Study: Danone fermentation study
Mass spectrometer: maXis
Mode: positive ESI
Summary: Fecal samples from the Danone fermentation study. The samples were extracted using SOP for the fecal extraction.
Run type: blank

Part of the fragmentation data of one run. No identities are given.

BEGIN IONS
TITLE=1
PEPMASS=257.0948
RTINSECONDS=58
257.0930 214
248.0814 162
240.0799 86
239.2531 119
239.1477 999
234.0462 82
225.9783 82
215.0347 82
214.9988 95
209.0650 150
198.9487 70
197.0110 82
179.0722 82
165.0997 150
164.0813 104
163.0738 95
133.0823 250
127.0533 92
123.0750 101
105.0336 278
95.0534 98
89.0602 235
END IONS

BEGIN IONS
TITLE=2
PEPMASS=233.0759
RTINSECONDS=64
233.0775 999
218.0681 39
215.0731 27
215.0217 28
197.0133 30
187.0650 33
183.0860 49
181.8920 28
157.0652 32
155.0004 39
149.0984 38
143.9683 38
127.0080 36
105.0314 117
END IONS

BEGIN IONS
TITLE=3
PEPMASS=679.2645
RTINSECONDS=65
659.5850 21
575.1365 25
569.2611 21
514.0923 23
473.5384 22
449.9656 22
439.9375 23
367.1389 49
366.1364 228
365.2726 21
365.1354 999
363.8691 23
346.9376 23
339.1131 25
338.1096 183
337.1058 463
290.9846 23
244.2924 26
149.0612 32
141.0886 23
109.0283 26
END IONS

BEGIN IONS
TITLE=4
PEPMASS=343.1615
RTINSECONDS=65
322.8778 40
314.8732 26
296.1030 39
283.0233 43
270.1036 29
267.0627 25
263.0697 29
256.9440 29
250.0436 33
212.0104 32
209.9365 39
181.0462 35
179.0044 28
177.0091 26
164.0791 123
163.0743 999
150.0612 26
106.0366 30
105.0336 397
99.0896 32
97.0266 24
95.0509 25
END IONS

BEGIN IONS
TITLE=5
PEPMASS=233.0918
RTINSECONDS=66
217.9931 337
217.0807 267
215.0168 999
214.1499 442
197.1222 232
193.1262 383
182.9735 279
179.0048 232
172.9390 186
166.0573 221
160.9883 279
154.8618 523
149.0947 302
111.0430 267
105.0481 244
105.0359 198
95.0507 314
81.0707 325
END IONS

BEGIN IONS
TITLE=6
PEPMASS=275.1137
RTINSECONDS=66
275.1098 999
273.1650 48
270.9753 93
259.1081 65
257.0678 55
250.9929 75
222.8450 78
217.1421 53
217.1030 108
215.0574 65
200.9997 50
187.1259 83
184.9918 78
183.0050 48
179.0080 85
177.0891 65
168.0351 88
167.9232 65
143.1083 53
127.0441 55
125.1001 58
105.0343 65
END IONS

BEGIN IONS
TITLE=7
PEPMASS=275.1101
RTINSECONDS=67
275.1112 999
273.0710 64
259.1220 102
242.0412 113
239.0370 59
233.0080 54
228.9817 51
216.9456 59
216.8201 107
209.9375 62
189.0047 75
187.0922 67
179.9720 70
166.0735 59
165.8066 81
163.0196 86
130.9974 59
117.0862 51
115.0501 54
105.0346 121
101.0597 62
100.0831 72
END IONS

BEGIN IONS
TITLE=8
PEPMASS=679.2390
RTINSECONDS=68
638.0428 20
527.0505 21
495.0148 37
474.8647 20
456.5341 21
367.1382 27
367.1000 21
366.1403 201
365.1351 999
365.0710 36
364.8714 26
338.1089 127
337.1033 442
337.0347 24
334.0218 21
331.7503 26
END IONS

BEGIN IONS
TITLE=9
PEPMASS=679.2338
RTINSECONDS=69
601.7089 30
521.1336 21
451.0568 35
386.9665 21
366.1393 262
365.1366 999
365.0339 27
339.1115 23
338.1099 174
337.1052 416
105.0308 27
END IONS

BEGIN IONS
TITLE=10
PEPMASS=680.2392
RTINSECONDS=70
367.1423 46
366.1405 156
366.1019 28
365.1363 999
355.9207 25
339.1051 21
338.1066 78
337.1060 454
END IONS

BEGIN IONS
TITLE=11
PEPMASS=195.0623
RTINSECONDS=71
195.0597 999
191.0261 82
183.0407 99
167.0873 75
167.0403 55
159.0473 116
151.0949 65
148.1077 106
143.0008 65
138.0674 68
137.0507 85
114.9673 72
END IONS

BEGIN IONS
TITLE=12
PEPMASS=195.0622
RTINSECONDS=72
195.0656 999
193.0522 57
190.9532 40
184.9539 62
182.1138 55
178.1227 47
177.1071 72
174.0337 77
160.0736 85
154.9617 42
153.0137 57
135.0467 162
131.0832 62
121.0659 62
107.9632 62
89.0619 52
78.9895 60
END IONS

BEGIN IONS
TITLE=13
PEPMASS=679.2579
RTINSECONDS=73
367.1560 45
366.1413 253
365.1357 999
339.1132 32
338.1094 160
337.1032 387
END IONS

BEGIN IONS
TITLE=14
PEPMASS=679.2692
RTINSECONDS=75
367.1371 42
366.1423 228
365.1367 999
338.1085 143
337.1026 397
END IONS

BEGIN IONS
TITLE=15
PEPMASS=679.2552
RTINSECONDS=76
582.1445 21
560.5625 20
486.8217 20
367.1401 57
366.1359 215
365.1366 999
338.1098 145
337.1042 657
337.0597 46
268.1213 24
177.9852 24
149.0622 38
END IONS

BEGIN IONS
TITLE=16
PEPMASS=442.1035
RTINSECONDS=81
399.0730 236
380.7911 173
370.8320 197
366.0437 173
361.0248 197
354.8610 220
329.0845 220
325.9955 220
292.0938 440
291.0804 724
285.0580 181
273.0850 252
244.9452 299
243.0480 205
234.0760 330
233.0815 999
231.0380 260
230.0808 165
198.9984 205
189.0069 236
143.0454 189
139.0378 472
END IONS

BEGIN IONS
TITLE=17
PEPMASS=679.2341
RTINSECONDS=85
367.1426 54
366.1398 264
365.1363 999
339.1161 22
338.1025 97
337.1046 578
332.7021 20
162.9525 20
END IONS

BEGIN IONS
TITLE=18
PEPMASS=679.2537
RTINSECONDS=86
556.0223 29
547.5643 22
366.1374 214
366.0936 41
365.1344 999
365.0694 37
339.1141 39
338.1062 108
337.1047 465
229.0230 22
END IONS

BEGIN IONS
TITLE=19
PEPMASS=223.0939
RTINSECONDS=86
223.0959 999
204.0638 57
200.1265 91
199.9969 63
197.0125 63
196.0275 85
192.0345 98
186.0397 95
178.9959 66
177.0558 72
172.9504 88
159.9692 69
154.9446 69
149.0578 88
129.9935 98
81.0704 54
END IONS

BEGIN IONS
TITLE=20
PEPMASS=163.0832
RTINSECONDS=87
145.0187 117
139.0500 132
130.0467 269
121.0234 117
105.0347 999
83.0480 93
END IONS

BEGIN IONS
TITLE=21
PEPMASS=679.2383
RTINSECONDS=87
367.1412 22
366.1400 236
365.1352 999
338.1075 121
337.1064 421
337.0486 35
291.0952 22
END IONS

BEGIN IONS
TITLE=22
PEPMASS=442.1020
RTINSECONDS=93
423.1516 153
399.0801 139
398.0452 143
365.0661 249
337.1016 229
310.0452 153
293.1540 153
292.0921 139
291.0876 401
269.0309 158
267.1696 139
267.0142 177
239.0850 143
233.0782 999
221.0104 186
197.0096 172
181.0453 158
180.9862 129
165.0528 163
140.0689 163
139.0418 464
133.9005 158
END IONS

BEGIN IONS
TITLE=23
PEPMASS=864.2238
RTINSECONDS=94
577.0904 39
542.6552 36
505.1412 37
480.0947 53
479.0965 116
447.1206 49
446.1133 232
445.1103 999
445.0382 33
424.1412 84
423.1333 197
393.0972 44
296.0885 33
293.0920 67
292.0873 83
291.0878 731
289.0884 40
273.0757 39
197.0098 32
166.0605 51
139.0396 235
123.0431 53
END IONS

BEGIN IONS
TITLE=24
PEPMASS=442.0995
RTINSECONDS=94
426.1571 177
399.2589 157
363.0192 162
337.1158 183
321.1291 198
309.0659 137
309.0129 152
307.0905 132
292.0918 345
291.0876 979
269.0274 132
239.0719 183
237.0245 172
233.0775 999
202.1123 137
189.0128 142
151.0076 142
147.0492 132
141.0706 137
139.0387 994
128.0691 152
123.0433 740
END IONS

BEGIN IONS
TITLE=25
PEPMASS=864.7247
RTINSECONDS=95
654.1884 50
653.1622 113
495.0544 38
480.5191 34
479.0760 53
446.1113 120
445.1085 999
439.1782 47
439.1110 33
424.1356 62
423.1346 153
375.0715 47
347.9684 35
316.0589 42
292.0783 65
291.0866 514
257.0375 46
221.0124 35
177.0533 33
165.0576 57
139.0405 97
123.0457 83
END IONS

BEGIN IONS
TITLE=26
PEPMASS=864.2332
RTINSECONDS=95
654.6697 34
654.2298 45
653.6749 80
653.1580 90
629.2548 36
550.5463 34
522.5027 40
479.0937 83
478.7428 34
446.1114 76
445.1124 999
424.1324 75
423.1293 265
347.0373 37
292.0967 71
291.1529 45
291.0894 471
207.0607 40
165.0519 55
139.0481 35
139.0308 35
123.0445 80
END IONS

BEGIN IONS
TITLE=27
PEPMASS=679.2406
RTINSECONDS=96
366.1416 159
365.1352 999
338.1069 63
337.1041 432
291.0865 25
END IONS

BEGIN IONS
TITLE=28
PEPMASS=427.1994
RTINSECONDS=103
360.9303 128
349.1638 79
331.1538 95
266.1418 244
265.1441 999
247.1312 235
233.0289 82
229.1176 134
225.0733 82
209.0679 95
201.1291 86
187.1136 140
184.1239 79
175.0902 98
173.0955 82
170.1270 76
167.0744 79
147.1209 98
147.0864 89
133.9696 82
120.9372 101
80.9827 92
END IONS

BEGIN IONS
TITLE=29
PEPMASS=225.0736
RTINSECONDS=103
225.0727 999
219.0590 69
210.9712 74
207.1376 148
202.9695 63
201.0567 111
198.0215 95
197.0113 66
192.8922 63
189.0900 74
184.9679 63
179.0010 63
164.0633 61
157.1263 66
151.0387 63
150.0243 95
141.9617 87
136.0844 69
123.0796 76
105.0306 145
97.1027 61
88.0661 61
END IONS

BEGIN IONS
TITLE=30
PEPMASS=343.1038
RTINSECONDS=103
325.0281 43
301.0944 23
278.0757 24
263.1150 27
234.0684 24
199.0607 26
181.0488 165
165.0763 27
164.0794 97
163.0742 999
151.9983 28
109.0298 25
106.0380 40
105.0337 342
END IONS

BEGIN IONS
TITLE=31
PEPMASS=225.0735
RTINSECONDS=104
225.0741 999
223.0902 64
207.1380 145
207.0987 133
204.0710 43
199.1284 57
197.0129 50
194.9725 74
194.1281 55
192.0392 76
191.0238 71
184.9722 59
183.0851 69
181.0806 64
181.0420 71
179.1050 62
175.0069 50
133.0995 76
127.0669 59
108.0921 50
105.0338 290
93.0704 66
END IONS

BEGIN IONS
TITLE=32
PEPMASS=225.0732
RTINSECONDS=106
225.0764 999
201.0595 50
197.0054 80
179.0717 55
178.1224 63
173.0379 61
159.9675 55
131.0491 61
125.0562 52
114.9460 69
105.0304 281
END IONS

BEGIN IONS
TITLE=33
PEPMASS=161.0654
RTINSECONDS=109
161.0662 999
148.0592 50
147.0471 37
143.0701 32
139.0545 76
138.0428 108
131.9774 35
125.0938 37
124.1114 30
117.0588 74
115.9782 57
115.0696 44
113.9631 50
105.0288 94
81.0687 42
END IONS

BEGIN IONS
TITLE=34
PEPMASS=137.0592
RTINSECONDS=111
137.0570 999
135.0426 54
120.0402 57
105.0707 70
91.0533 73
END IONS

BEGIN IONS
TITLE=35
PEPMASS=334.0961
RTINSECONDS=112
334.0942 43
305.0264 37
281.1110 32
271.0957 30
271.0809 24
215.0292 34
213.0919 30
209.0204 29
197.0156 56
195.0461 31
168.0740 57
167.0724 102
161.0645 35
150.0638 253
150.0427 36
149.0593 999
137.0607 30
133.0930 36
133.0248 25
115.0617 35
106.0386 30
105.0332 78
END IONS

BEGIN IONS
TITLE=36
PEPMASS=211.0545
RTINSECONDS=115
211.0507 63
202.0528 49
193.1249 61
193.0878 43
181.0459 53
164.0888 73
150.0652 49
149.0599 999
149.0238 39
105.0347 524
95.0489 61
84.9627 45
83.0481 35
77.0395 53
END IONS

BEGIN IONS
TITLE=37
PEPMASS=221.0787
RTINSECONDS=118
221.0824 999
212.9881 68
198.9895 80
197.0083 65
196.0418 89
195.1065 98
188.0753 115
187.1124 106
185.0697 56
180.0708 47
177.0050 62
163.1182 77
163.0872 65
149.9588 56
148.0373 80
138.0978 83
136.1117 86
136.0909 77
135.0029 50
105.0308 62
99.0419 59
97.9898 62
END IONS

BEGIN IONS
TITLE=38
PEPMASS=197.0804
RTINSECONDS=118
197.0795 756
190.9565 42
189.0139 38
181.0861 101
180.0729 69
179.0710 352
160.9867 42
152.0439 98
151.0389 999
144.0478 50
142.0422 35
125.0591 399
108.0162 29
105.0338 110
95.0487 35
93.0392 44
END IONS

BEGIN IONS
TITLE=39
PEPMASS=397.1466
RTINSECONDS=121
397.1440 818
395.0656 82
389.0905 44
345.1313 131
306.0886 63
294.9832 57
288.0873 57
287.0791 45
285.0654 44
264.1488 45
259.0670 47
234.0887 53
215.0312 47
211.9947 47
210.0862 87
209.2640 74
209.0786 999
209.0524 76
197.0090 61
191.0639 70
179.0054 49
167.0703 97
END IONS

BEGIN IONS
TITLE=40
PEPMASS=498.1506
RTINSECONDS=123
498.1507 650
403.0918 49
351.0979 38
347.1385 67
317.1272 41
317.0898 55
299.1172 98
281.0979 66
237.0352 48
227.0913 148
219.0186 54
209.0804 161
197.0839 45
186.0856 115
185.0810 999
170.0578 75
167.0696 50
154.0618 78
153.0559 169
133.0490 53
125.0594 66
115.0382 46
END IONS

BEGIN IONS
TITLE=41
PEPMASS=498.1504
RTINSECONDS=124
498.1524 832
453.1277 35
406.1091 90
347.1375 52
317.1275 94
317.0863 38
299.1095 73
281.1018 102
251.1268 66
237.0274 41
227.0903 103
209.0811 122
197.0814 62
194.0580 95
186.0844 104
185.0807 999
167.0716 36
154.0638 127
153.0537 171
133.0500 74
125.0581 35
97.0298 78
END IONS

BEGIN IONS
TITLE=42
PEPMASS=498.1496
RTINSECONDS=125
498.1490 667
348.1415 77
347.1227 78
337.1033 80
317.1208 297
317.0782 111
281.0995 165
268.0692 103
259.0494 94
251.1236 346
251.0831 145
227.0920 252
209.0863 283
197.0777 109
194.0613 131
186.0824 347
185.0795 999
178.0610 100
154.0608 169
153.0546 278
133.0492 198
85.0306 128
END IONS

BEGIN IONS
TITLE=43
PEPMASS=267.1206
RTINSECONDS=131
267.1198 999
262.9974 42
254.0855 38
249.1508 65
225.0390 39
220.1014 56
215.0197 36
214.0250 50
207.0662 38
202.0916 39
195.1402 36
191.1167 42
185.9337 35
179.0644 36
178.0654 87
173.0927 35
161.9775 35
149.0937 57
149.0614 36
145.1030 50
136.0060 33
128.1093 38
END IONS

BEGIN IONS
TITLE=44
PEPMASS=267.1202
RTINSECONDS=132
267.1216 999
262.0756 87
261.0668 242
257.0916 79
253.0195 58
243.0544 189
239.0589 60
238.9347 71
234.0656 100
230.8950 60
219.0808 60
216.9845 58
215.0261 63
201.0616 66
199.0537 71
193.1221 71
191.1045 124
175.0424 55
153.0716 74
153.0564 82
123.0785 89
107.0828 53
END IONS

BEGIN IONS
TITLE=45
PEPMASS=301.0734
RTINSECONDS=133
301.0715 999
299.1442 113
283.1211 25
276.0959 31
265.1503 28
261.0644 63
251.0928 28
237.0332 28
234.0516 27
226.0282 25
222.1380 44
217.0580 29
206.0681 39
203.1126 27
200.0621 38
199.0670 50
187.0991 42
168.0534 25
140.0378 27
127.0738 23
121.0661 30
120.0939 29
END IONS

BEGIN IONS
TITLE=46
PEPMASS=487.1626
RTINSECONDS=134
485.2614 22
485.1534 22
408.1495 30
394.1013 23
302.0737 141
301.0749 999
301.0337 54
299.1499 32
283.1535 41
281.1384 35
269.1344 24
265.1589 31
261.0686 23
211.0866 28
209.0787 550
173.0843 23
149.0541 35
123.0407 21
END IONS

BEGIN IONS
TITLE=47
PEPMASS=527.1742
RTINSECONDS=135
527.1724 999
525.2692 47
509.1845 47
466.1759 45
465.1732 197
432.3621 45
383.1304 58
364.7140 55
338.1070 89
337.1112 187
329.0853 51
315.0813 45
313.3916 87
303.0802 51
283.1546 122
283.1147 365
281.1326 66
272.9045 44
267.1212 74
246.0849 41
187.0450 52
101.0644 47
END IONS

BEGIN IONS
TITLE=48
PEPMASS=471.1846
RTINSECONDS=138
471.1833 999
469.1808 32
468.6696 26
448.2799 21
365.1498 21
364.1272 22
344.1424 24
299.1464 26
283.1324 30
261.1075 25
259.0784 53
243.0863 43
234.0840 103
209.0872 30
203.0535 27
189.0513 23
182.0504 26
181.0548 42
155.0689 51
149.0616 36
141.0717 21
103.0557 21
END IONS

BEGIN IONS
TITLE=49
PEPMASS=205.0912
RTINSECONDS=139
205.0912 999
203.0948 50
199.0216 35
189.0489 29
185.0668 40
183.0763 95
182.0456 34
181.0633 48
181.0014 38
164.0466 42
163.0315 45
161.0630 104
150.9816 29
148.0635 38
145.0196 82
143.0028 30
141.0906 40
139.0763 26
139.0511 33
136.0842 52
119.0065 31
82.0195 53
END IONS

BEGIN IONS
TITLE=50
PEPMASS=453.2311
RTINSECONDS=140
453.2330 999
451.2174 64
451.0458 27
436.2187 51
435.2193 365
409.1702 26
346.0683 25
321.1287 28
319.9833 28
301.1388 46
301.0706 45
300.1638 39
233.0753 45
228.0996 25
193.1249 25
189.9898 28
171.0677 24
167.0719 34
155.0615 23
149.0598 82
145.0488 26
133.0610 31
END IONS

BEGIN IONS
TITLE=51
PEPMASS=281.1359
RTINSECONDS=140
281.1367 999
279.0960 73
265.1432 43
263.1254 26
253.0762 48
229.0541 26
226.2225 27
225.0611 28
221.0745 29
209.1141 23
204.0398 25
201.2416 30
191.1064 22
181.0796 39
178.9997 25
167.0683 47
167.0277 23
165.0876 30
157.0112 30
156.0016 25
146.0423 22
105.0435 22
END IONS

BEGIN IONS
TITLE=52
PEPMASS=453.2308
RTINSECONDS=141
453.2299 999
451.2106 132
451.1598 40
436.2290 54
435.2134 116
419.1961 28
381.1177 34
349.1234 37
311.0564 38
307.1182 44
303.0548 24
290.0910 24
285.1078 33
271.1214 27
234.0796 31
231.0552 29
226.1065 39
223.0950 37
200.0901 30
169.1220 28
165.0126 24
148.0828 26
END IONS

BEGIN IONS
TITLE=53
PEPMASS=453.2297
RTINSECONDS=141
453.2281 999
451.2089 276
451.1197 91
451.0451 59
445.4760 50
436.2250 98
435.2232 252
427.0103 52
372.1650 66
321.1219 52
295.0711 53
293.1346 95
243.0646 53
239.0864 53
230.0678 60
227.0873 109
181.0482 57
157.0734 71
149.0541 112
141.0304 62
129.0579 59
94.9047 69
END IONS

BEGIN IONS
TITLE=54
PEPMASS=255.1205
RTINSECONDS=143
255.1222 999
247.0711 115
244.0994 141
243.0539 108
239.1193 187
237.1508 108
223.0687 160
219.0367 92
202.1096 92
195.1058 197
195.0451 200
179.0873 92
169.0872 88
167.1041 88
163.0728 95
152.0286 115
134.0346 95
123.1218 88
123.0810 115
111.0800 88
102.0915 124
99.0439 95
END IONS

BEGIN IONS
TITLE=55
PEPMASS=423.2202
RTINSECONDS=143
423.2205 999
421.1551 170
392.1883 131
391.1921 366
383.1352 98
316.0796 88
306.1134 88
274.1102 85
237.0570 85
232.0779 95
200.0069 82
195.0563 85
191.0338 88
180.9842 124
167.0774 95
162.9807 163
161.0631 124
156.0720 108
151.0191 91
124.0365 140
116.9587 91
115.0366 91
END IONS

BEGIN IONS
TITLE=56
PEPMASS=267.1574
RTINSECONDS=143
267.1566 999
265.1113 155
252.1404 117
249.1139 183
249.0123 90
237.9475 90
236.9888 145
211.0896 83
189.0572 83
185.0943 114
181.0199 127
177.0877 90
176.9806 90
171.0809 79
167.1113 110
163.1053 96
154.0918 83
145.0984 96
139.0734 114
135.0794 172
121.0643 83
99.0453 124
END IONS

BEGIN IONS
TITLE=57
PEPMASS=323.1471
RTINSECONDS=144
323.1463 999
321.1851 138
321.1306 128
317.1421 68
307.1581 70
297.1181 60
285.8923 57
263.0865 104
259.1177 60
254.0733 73
232.0737 68
225.0885 68
216.0843 143
215.0202 81
213.0553 128
205.0412 115
175.0453 86
167.0703 89
164.0591 60
134.1028 60
121.1037 63
109.0510 60
END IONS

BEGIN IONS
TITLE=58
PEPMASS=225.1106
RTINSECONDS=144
225.1080 999
215.0718 157
213.1024 87
207.1400 105
207.0995 100
202.0953 77
195.0226 75
184.0769 72
179.1046 62
161.0943 85
159.0659 80
158.0944 77
149.0950 140
141.0775 70
125.0955 72
125.0651 92
125.0232 70
123.0821 140
117.0692 67
105.0285 65
99.0457 62
81.0683 65
END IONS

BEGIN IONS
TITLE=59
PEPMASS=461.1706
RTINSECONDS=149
461.1675 623
459.1561 90
309.0890 57
306.0878 113
305.0899 999
288.0665 95
287.0857 202
285.1340 51
282.1326 55
249.1122 52
249.0650 359
247.0850 173
245.0710 80
233.0787 69
231.0563 221
229.0677 64
216.1226 77
213.0426 184
203.0308 57
195.0336 104
151.0731 61
127.0420 98
END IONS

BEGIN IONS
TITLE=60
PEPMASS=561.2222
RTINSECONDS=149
405.1447 44
389.1377 38
388.1366 197
387.1328 999
337.1073 24
250.0676 25
249.0653 415
232.0558 47
231.0535 366
213.0432 172
195.0326 60
END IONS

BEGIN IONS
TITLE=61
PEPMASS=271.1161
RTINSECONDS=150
265.0400 280
255.1214 195
253.1449 130
249.0651 183
247.0259 999
241.0425 134
237.1102 248
231.0549 142
230.2134 114
213.1217 122
211.0044 122
201.1080 134
175.1067 118
169.0632 138
163.0746 203
159.0782 171
157.0878 130
153.0918 187
138.0948 146
135.0802 244
127.0730 167
98.9821 110
END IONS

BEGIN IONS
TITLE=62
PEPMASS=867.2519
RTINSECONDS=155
660.6849 37
630.5463 39
606.2408 41
605.2344 52
605.1975 36
587.7070 35
520.1601 35
289.0107 57
288.0164 77
287.0190 423
286.0253 207
285.0196 999
284.1776 35
282.0569 53
268.1262 43
267.1253 125
250.1165 94
249.1118 162
208.1210 42
181.0875 55
181.0495 41
156.0114 461
END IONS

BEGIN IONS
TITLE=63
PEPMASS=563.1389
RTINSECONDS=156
563.1366 999
561.1814 47
519.1589 55
417.1771 49
365.0797 127
353.1304 82
337.1037 313
327.0682 50
324.1501 60
323.1476 108
321.1316 162
306.1672 49
298.1748 60
281.1357 52
281.1008 98
266.1044 47
262.1082 53
251.1217 82
233.0703 115
181.0445 76
156.0105 55
149.0582 79
END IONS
